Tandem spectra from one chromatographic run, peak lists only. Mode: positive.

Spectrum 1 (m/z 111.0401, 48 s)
79.0165 / 44, 87.0041 / 48, 90.9482 / 25, 91.0260 / 31, 95.0253 / 15, 96.0103 / 44, 97.0278 / 55, 97.9326 / 32, 99.0113 / 100, 100.0250 / 26

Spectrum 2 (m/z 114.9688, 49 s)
95.0427 / 100, 114.9690 / 35

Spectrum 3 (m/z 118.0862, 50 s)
102.0531 / 13, 118.0859 / 100

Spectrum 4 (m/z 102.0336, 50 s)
84.9590 / 37, 88.0234 / 88, 97.0258 / 100

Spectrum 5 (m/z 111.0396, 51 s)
79.0147 / 66, 87.0088 / 100, 88.0241 / 59, 96.0114 / 69, 99.0150 / 84, 99.9137 / 40

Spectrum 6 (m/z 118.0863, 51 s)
98.9800 / 12, 118.0857 / 100

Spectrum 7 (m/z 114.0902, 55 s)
113.0924 / 51, 113.9630 / 47, 113.9990 / 38, 114.0655 / 43, 114.0914 / 100

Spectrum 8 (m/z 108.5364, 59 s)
87.0013 / 81, 90.9500 / 68, 97.0081 / 100, 98.0151 / 26, 98.9681 / 23

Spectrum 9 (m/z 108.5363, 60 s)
81.9014 / 21, 90.9463 / 52, 96.0104 / 88, 100.0329 / 100

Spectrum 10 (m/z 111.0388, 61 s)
87.0051 / 57, 91.0279 / 67, 96.0103 / 100, 99.0180 / 70, 100.0330 / 21, 108.0199 / 94

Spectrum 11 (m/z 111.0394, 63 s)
88.0233 / 75, 90.9975 / 33, 96.0161 / 100, 99.0121 / 78

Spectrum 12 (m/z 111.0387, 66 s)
96.0122 / 100, 97.0317 / 84, 99.0156 / 90, 105.0123 / 80

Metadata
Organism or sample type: Homo sapiens
MS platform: maXis
Material: skin swab, Foot
Treatment: personal products resumed
Clinical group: healthy
Method: C18 positive ESI, maXis Q-TOF
Time: week 9
Data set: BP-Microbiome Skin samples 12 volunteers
